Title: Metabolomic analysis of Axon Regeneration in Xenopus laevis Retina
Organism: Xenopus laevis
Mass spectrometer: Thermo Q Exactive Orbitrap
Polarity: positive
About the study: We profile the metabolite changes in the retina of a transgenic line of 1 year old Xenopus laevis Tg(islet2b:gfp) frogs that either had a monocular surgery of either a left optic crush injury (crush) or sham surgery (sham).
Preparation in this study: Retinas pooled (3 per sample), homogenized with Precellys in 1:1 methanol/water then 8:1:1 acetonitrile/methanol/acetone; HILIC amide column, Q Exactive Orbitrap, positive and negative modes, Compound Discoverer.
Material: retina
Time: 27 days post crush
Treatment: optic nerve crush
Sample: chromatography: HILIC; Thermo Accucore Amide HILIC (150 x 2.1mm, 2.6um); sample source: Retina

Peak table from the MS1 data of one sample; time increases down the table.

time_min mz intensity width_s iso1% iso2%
14.11 308.2423 4.1e5 5 - -
14.11 388.2531 4.1e5 4 - -
14.11 106.0653 4.0e5 6 - -
14.11 488.3572 4.0e5 7 - -
14.11 321.1302 4.0e5 7 - -
14.11 432.2794 3.9e5 5 - -
14.11 74.0719 3.9e5 6 - -
14.11 389.1769 3.8e5 5 - -
14.11 233.2007 3.7e5 5 - -
14.11 94.0655 3.7e5 6 - -
14.11 453.2083 3.6e5 5 - -
14.11 479.0943 3.6e5 4 - -
14.11 188.1642 3.5e5 5 - -
14.11 172.1692 3.5e5 5 - -
14.11 713.4433 3.4e5 8 - -
14.11 114.0663 3.4e5 5 - -
14.11 669.4169 3.4e5 5 - -
14.11 350.1660 3.4e5 6 - -
14.11 116.1434 3.3e5 5 - -
14.11 71.0735 3.2e5 6 - -
14.11 374.3408 3.2e5 7 - -
14.11 476.3055 3.2e5 7 - -
14.11 251.1848 3.1e5 5 - -
14.11 773.4432 3.1e5 5 54 -
14.11 120.0808 3.1e5 6 - -
14.11 242.9249 3.0e5 6 - -
14.11 511.0843 3.0e5 6 - -
14.11 103.1313 3.0e5 6 - -
14.11 174.1485 3.0e5 6 - -
14.11 414.3356 3.0e5 5 45 -
14.11 328.3201 3.0e5 6 - -
14.11 126.1277 2.9e5 6 - -
14.11 129.1385 2.8e5 6 - -
14.11 425.2861 2.8e5 6 - -
14.11 106.0864 2.7e5 6 - -
14.11 222.1696 2.7e5 8 - -
14.11 128.1433 2.7e5 6 - -
14.14 86.0967 8.7e5 5 - -
14.25 86.0964 1.2e6 4 - -
14.27 205.1907 4.1e5 3 - -
14.28 203.1750 3.5e6 3 10 -
14.28 125.1073 3.0e6 3 7 -
14.28 360.3615 2.9e6 3 22 -
14.28 95.0607 2.9e6 3 - -
14.28 155.1442 2.8e6 3 - -
14.28 324.1503 2.7e6 3 32 -
14.28 277.1134 2.7e6 3 21 -
14.28 217.1042 2.6e6 3 9 -
14.28 79.9902 2.5e6 3 - -
14.28 103.0950 2.4e6 3 6 -
14.28 116.1071 2.0e6 3 - -
14.28 144.9819 2.0e6 3 6 37
14.28 153.1383 2.0e6 3 - -
14.28 100.1124 1.9e6 3 - -
14.28 313.1977 1.9e6 3 15 -
14.28 89.1158 1.8e6 3 - -
14.28 105.1042 1.8e6 3 - -
14.28 305.1563 1.7e6 3 13 -
14.28 331.2082 1.6e6 3 15 -
14.28 296.2941 1.6e6 3 21 -
14.28 261.1303 1.6e6 3 - -
14.28 130.1589 1.5e6 3 - -
14.28 97.0763 1.5e6 3 - -
14.28 337.1455 1.5e6 3 22 -
14.28 346.3096 1.4e6 3 30 -
14.28 342.3358 1.4e6 3 22 -
14.28 597.3386 1.4e6 3 29 -
14.28 139.1227 1.3e6 3 - -
14.28 641.3647 1.3e6 3 31 -
14.28 371.0913 1.3e6 3 25 -
14.28 119.1179 1.3e6 3 - -
14.28 160.1329 1.3e6 3 - -
14.28 279.0833 1.1e6 3 18 11
14.28 101.1076 1.1e6 3 - -
14.28 94.0655 1.1e6 3 - -
14.28 553.3124 1.0e6 3 24 -
14.28 537.3385 1.0e6 3 36 -
14.28 202.1797 1.0e6 3 - -
14.28 685.3910 9.9e5 3 39 -
14.28 196.2056 9.9e5 3 18 -
14.28 81.0452 9.7e5 3 - -
14.28 620.4355 9.4e5 3 35 -
14.28 493.3123 9.3e5 3 33 -
14.28 576.4092 9.2e5 3 29 -
14.28 226.9509 9.2e5 3 - -
14.28 312.2889 9.2e5 3 22 -
14.28 74.0719 9.2e5 3 - -
14.28 349.1824 9.1e5 3 - -
14.28 581.3648 8.8e5 3 26 -
14.28 123.0791 8.7e5 3 - -
14.28 330.3146 8.6e5 3 20 -
14.28 127.1229 8.6e5 3 - -
14.28 141.1383 8.5e5 3 - -
14.28 114.1278 8.4e5 3 - -
14.28 106.0653 8.1e5 3 - -
14.28 318.2783 8.0e5 3 - -
14.28 71.0736 7.8e5 3 - -
14.28 108.0809 7.7e5 3 - -
14.28 280.2992 7.7e5 3 16 -
14.28 409.1825 7.6e5 3 - -
14.28 318.2914 7.6e5 3 17 39
14.28 729.4171 7.5e5 3 45 -
14.28 228.2681 7.4e5 3 - -
14.28 532.3831 7.4e5 3 28 -
14.28 150.1275 7.2e5 3 - -
14.28 136.1119 7.1e5 3 - -
14.28 664.4615 7.1e5 3 33 -
14.28 270.2785 7.1e5 3 20 -
14.28 215.1250 7.0e5 3 - -
14.28 393.2085 7.0e5 3 - -
14.28 365.1564 6.9e5 3 22 -
14.28 182.1900 6.9e5 3 - -
14.28 625.3909 6.6e5 3 39 -
14.28 193.1809 6.6e5 3 - -
14.28 233.2007 6.5e5 3 - -
14.28 255.1561 6.4e5 3 - -
14.28 302.2835 6.3e5 3 - -
14.28 340.3202 6.1e5 3 - -
14.28 314.3045 6.0e5 3 31 -
14.28 193.1332 6.0e5 3 - -
14.28 326.3773 6.0e5 3 19 -
14.28 106.0459 5.9e5 3 - -
14.28 188.1641 5.9e5 3 - -
14.28 669.4169 5.7e5 3 - -
14.28 116.1435 5.7e5 3 - -
14.28 449.2862 5.6e5 3 22 -
14.28 405.0523 5.6e5 3 30 -
14.28 172.1692 5.6e5 3 - -
14.28 368.3514 5.6e5 3 31 -
14.28 90.0917 5.5e5 3 - -
14.28 254.2836 5.5e5 3 21 -
14.28 453.2086 5.4e5 3 - -
14.28 437.2346 5.3e5 3 - -
14.28 129.1385 5.3e5 3 - -
14.28 301.0746 5.2e5 3 - -
14.28 388.2531 5.2e5 3 - -
14.28 106.0864 5.2e5 5 - -
14.28 387.0861 5.0e5 3 - -
14.28 321.1303 5.0e5 3 31 -
14.28 158.1537 5.0e5 3 - -
14.28 479.0944 5.0e5 3 48 -
14.28 509.2865 4.9e5 3 32 -
14.28 122.0964 4.9e5 3 - -
14.28 708.4880 4.9e5 3 42 -
14.28 174.1486 4.9e5 3 - -
14.28 284.3387 4.8e5 3 - -
14.28 133.1051 4.8e5 3 - -
14.28 374.3408 4.6e5 3 - -
14.28 294.9383 4.6e5 3 - -
14.28 240.1800 4.4e5 3 - -
14.28 308.2423 4.4e5 3 - -
14.28 773.4432 4.3e5 3 - -
14.28 344.2270 4.3e5 3 - -
14.28 495.0894 4.3e5 3 38 -
14.28 120.0808 4.3e5 3 - -
14.28 348.3253 4.2e5 3 - -
14.28 126.1276 4.2e5 3 - -
14.28 284.2060 4.2e5 3 - -
14.28 432.2793 4.0e5 3 - -
14.28 144.1380 3.8e5 3 - -
14.28 488.3568 3.8e5 3 - -
14.28 242.2836 3.8e5 3 - -
14.28 389.1766 3.7e5 3 30 -
14.28 242.9249 3.7e5 5 - -
14.28 158.9638 3.5e5 3 - -
14.28 414.3355 3.5e5 3 31 -
14.28 497.2349 3.5e5 3 - -
14.28 200.2004 3.4e5 3 - -
14.28 368.4242 3.4e5 3 - -
14.28 165.1383 3.4e5 3 - -
14.28 114.0663 3.3e5 3 - -
14.28 186.1849 3.3e5 3 - -
14.28 272.2941 3.3e5 3 - -
14.28 631.2999 3.3e5 3 - -
14.28 169.1696 3.2e5 3 - -
14.28 90.9770 3.2e5 5 - -
14.28 108.0577 3.2e5 3 - -
14.28 587.2738 3.1e5 3 - -
14.28 481.2609 3.1e5 3 - -
14.28 752.5141 3.1e5 3 44 -
14.28 511.0845 3.1e5 3 - -
14.28 713.4429 3.0e5 3 - -
14.28 153.1285 3.0e5 3 - -
14.28 81.9883 3.0e5 3 - -
14.28 134.0962 3.0e5 3 - -
14.28 425.2864 2.9e5 3 - -
14.28 270.3148 2.9e5 3 - -
14.28 130.1225 2.9e5 3 - -
14.28 675.3259 2.9e5 3 - -
14.28 157.1696 2.8e5 3 - -
14.28 172.1328 2.8e5 3 - -
14.28 328.3201 2.8e5 3 - -
14.28 370.3671 2.8e5 3 - -
14.28 214.2160 2.8e5 3 - -
14.28 328.2322 2.7e5 3 - -
14.34 74.0969 2.6e6 5 - -
14.39 74.0972 6.0e5 4 - -
14.42 282.3148 3.5e6 4 17 2
14.42 256.2992 3.3e6 3 20 -
14.42 132.1017 2.8e6 4 8 7
14.42 263.0882 2.8e6 3 16 -
14.42 273.1665 2.5e6 4 10 -
14.42 353.1444 2.4e6 3 22 -
14.42 111.0918 2.1e6 4 5 -
14.42 300.3253 2.0e6 4 16 -
14.42 324.1503 2.0e6 3 19 -
14.42 102.1280 2.0e6 3 8 -
14.42 118.1227 1.7e6 4 6 -
14.42 217.1042 1.7e6 4 8 -
14.42 155.1442 1.7e6 4 - -
14.42 144.9819 1.5e6 4 - -
14.42 203.1750 1.5e6 4 12 -
14.42 83.0609 1.5e6 3 6 -
14.42 87.1002 1.5e6 3 - -
14.42 125.1073 1.4e6 4 7 -
14.42 277.1134 1.4e6 4 20 -
14.42 360.3614 1.3e6 4 29 -
14.42 337.1455 1.1e6 3 24 -
14.42 313.1977 1.0e6 3 16 -
14.42 153.1383 9.0e5 4 6 -
14.42 261.1302 8.8e5 3 - -
14.42 331.2082 8.2e5 4 14 -
14.42 296.2940 8.1e5 4 19 -
14.42 305.1563 8.0e5 3 13 -
14.42 116.1071 7.4e5 4 - -
14.42 139.1227 7.0e5 4 - -
14.42 146.9800 6.9e5 4 - -
14.42 371.0913 6.6e5 4 21 -
14.42 346.3095 6.4e5 3 28 -
14.42 342.3358 6.4e5 4 23 -
14.42 160.1329 6.2e5 4 - -
14.42 130.1589 6.2e5 4 8 -
14.42 202.1797 5.9e5 3 - -
14.42 196.2056 5.8e5 4 15 -
14.42 641.3646 5.8e5 3 30 -
14.42 597.3385 5.7e5 4 39 -
14.42 349.1824 5.6e5 4 - -
14.42 255.1560 5.6e5 4 - -
14.42 119.1179 5.5e5 4 - -
14.42 215.1249 5.4e5 4 - -
14.42 493.3123 5.3e5 3 24 -
14.42 279.0833 5.3e5 3 - -
14.42 103.0950 5.2e5 3 - -
14.42 312.2889 5.2e5 4 - -
14.42 537.3386 5.2e5 4 - -
14.42 685.3910 5.0e5 3 40 -
14.42 100.1123 5.0e5 3 - -
14.42 318.2783 4.7e5 4 - -
14.42 141.1383 4.7e5 4 - -
14.42 553.3125 4.7e5 3 31 -
14.42 576.4092 4.6e5 4 23 -
14.42 532.3831 4.4e5 4 28 -
14.42 226.9509 4.3e5 4 - -
14.42 182.1900 4.2e5 4 - -
14.42 127.1229 4.2e5 4 - -
14.42 270.2785 4.2e5 3 12 -
14.42 193.1332 4.1e5 4 - -
14.42 581.3647 4.1e5 3 - -
14.42 365.1564 4.1e5 4 - -
14.42 620.4353 4.0e5 3 26 -
14.42 393.2084 3.9e5 4 - -
14.42 409.1824 3.9e5 4 - -
14.42 318.2914 3.8e5 3 - -
14.42 150.1275 3.7e5 4 - -
14.42 205.1906 3.7e5 4 - -
14.42 123.0791 3.6e5 3 - -
14.42 625.3908 3.6e5 3 - -
14.42 330.3147 3.5e5 3 - -
14.42 389.1766 3.5e5 4 23 -
14.42 254.2836 3.5e5 4 - -
14.42 95.0607 3.5e5 4 - -
14.42 158.1536 3.4e5 3 - -
14.42 81.0452 3.4e5 3 - -
14.42 136.1119 3.3e5 4 - -
14.42 453.2084 3.3e5 3 - -
14.42 495.0894 3.2e5 4 - -
14.42 240.1799 3.1e5 4 - -
14.42 233.2007 3.1e5 4 - -
14.42 348.3252 3.0e5 4 - -
14.42 308.2424 3.0e5 4 - -
14.42 97.0763 2.9e5 3 - -
14.42 228.2681 2.9e5 3 - -
14.42 302.2835 2.9e5 3 18 -
14.42 314.3045 2.9e5 3 - -
14.42 387.0862 2.9e5 3 - -
14.42 664.4615 2.8e5 4 43 -
14.42 449.2862 2.8e5 4 33 -
14.42 280.2992 2.8e5 4 - -
14.42 114.1278 2.8e5 4 - -
14.42 509.2862 2.8e5 3 30 -
14.42 729.4171 2.8e5 3 55 -
14.42 94.0655 2.7e5 4 - -
14.42 405.0523 2.7e5 4 - -
14.42 340.3202 2.7e5 4 - -
14.42 118.0863 2.7e5 4 - -
14.42 326.3773 2.7e5 3 - -
14.42 188.1642 2.6e5 4 - -
14.60 105.0425 3.3e6 4 - -
14.62 86.0967 2.5e6 3 - -
14.62 279.0926 2.0e6 7 17 2
14.62 155.1442 6.2e5 7 10 -
14.65 332.3302 3.4e6 7 26 4
14.65 298.3097 2.8e6 7 19 -
14.65 352.1815 2.6e6 7 25 3
14.65 304.2990 2.4e6 7 21 2
14.65 83.0608 2.2e6 4 7 -
14.65 146.1173 2.1e6 7 8 3
14.65 79.9902 2.1e6 4 - -
14.65 111.0918 2.0e6 6 7 -
14.65 102.1280 1.9e6 4 7 13
14.65 87.1002 1.8e6 4 - -
14.65 167.1539 1.8e6 7 8 11
14.65 282.3148 1.8e6 7 19 -
14.65 256.2992 1.8e6 7 17 3
14.65 263.0882 1.5e6 7 20 -
14.65 132.1017 1.4e6 7 11 5
14.65 353.1444 1.4e6 7 27 5
14.65 324.1503 1.2e6 7 20 -
14.65 273.1665 1.1e6 7 14 -
14.65 300.3253 1.1e6 7 16 -
14.65 118.1227 9.0e5 7 7 -
14.65 277.1134 8.9e5 6 19 -
14.65 360.3614 8.5e5 7 23 -
14.65 203.1750 8.2e5 7 11 -
14.65 144.9819 8.1e5 7 3 36
14.65 125.1072 7.9e5 7 8 -
14.65 217.1042 7.5e5 7 - -
14.65 95.0607 6.7e5 4 - -
14.65 337.1455 6.4e5 7 21 -
14.65 597.3384 5.4e5 5 29 -
14.65 313.1976 5.1e5 7 13 -
14.65 116.1070 5.1e5 6 - -
14.65 305.1563 4.9e5 6 14 -
14.65 296.2940 4.6e5 7 17 -
14.65 331.2082 4.6e5 6 15 -
14.65 97.0763 4.6e5 4 - -
14.65 553.3124 4.5e5 5 28 -
14.65 153.1383 4.5e5 7 4 -
14.65 100.1123 4.3e5 4 - -
14.65 261.1302 4.3e5 7 12 -
14.65 641.3646 4.1e5 6 28 -
14.65 106.0459 3.9e5 4 - -
14.65 346.3095 3.9e5 7 21 -
14.65 342.3358 3.8e5 7 30 -
14.65 130.1589 3.8e5 6 - -
14.65 493.3123 3.7e5 5 25 -
14.65 620.4353 3.7e5 6 38 -
14.65 576.4093 3.5e5 6 33 -
14.65 685.3908 3.5e5 6 45 -
14.65 371.0913 3.4e5 7 29 -
14.65 160.1329 3.2e5 7 - -
14.65 119.1179 3.1e5 7 - -
14.65 537.3385 3.1e5 6 41 -
14.65 349.1823 3.1e5 6 13 -
14.65 279.0832 3.0e5 7 14 21
14.65 532.3830 2.8e5 6 32 -
14.65 81.0452 2.8e5 4 - -
14.65 581.3645 2.7e5 5 28 -
14.69 215.1249 3.1e5 8 - -
14.72 74.0970 2.2e6 7 - -
14.79 279.0926 3.3e6 4 18 -
14.79 87.1002 3.3e6 4 - -
14.79 304.2990 3.1e6 4 21 3
14.79 167.1539 2.6e6 4 10 9
14.79 83.0608 2.6e6 4 5 -
14.79 132.1017 2.6e6 4 - -
14.79 282.3148 2.4e6 4 20 -
14.79 256.2992 2.2e6 4 21 -
14.79 263.0882 2.1e6 4 17 3
14.79 324.1503 2.1e6 4 23 -
14.79 75.1003 2.0e6 4 - -
14.79 118.1227 1.7e6 4 - -
14.79 273.1665 1.6e6 4 13 -
14.79 353.1444 1.6e6 4 28 -
14.79 203.1750 1.5e6 4 12 -
14.79 125.1073 1.4e6 4 - -
14.79 300.3253 1.4e6 4 21 -
14.79 79.9902 1.3e6 4 - -
14.79 97.0763 1.3e6 4 - -
14.79 95.0607 1.1e6 5 - -
14.79 217.1042 1.1e6 4 10 -
14.79 277.1134 1.1e6 4 19 -
14.79 100.1123 1.0e6 4 - -
14.79 155.1442 1.0e6 4 6 -
14.79 103.0950 9.7e5 4 14 -
14.79 360.3614 9.5e5 4 30 -
14.79 337.1455 7.0e5 4 27 -
14.79 116.1070 7.0e5 4 - -
14.79 139.1227 6.5e5 4 - -
14.79 313.1976 6.3e5 4 22 -
14.79 296.2940 6.3e5 4 18 -
14.79 261.1302 6.2e5 4 - -
14.79 305.1562 6.2e5 4 - -
14.79 130.1589 6.1e5 4 - -
14.79 153.1383 5.9e5 4 - -
14.79 331.2082 5.9e5 4 - -
14.79 123.0791 5.8e5 4 - -
14.79 81.0452 5.4e5 4 - -
14.79 346.3095 5.3e5 4 25 -
14.79 119.1179 5.1e5 4 - -
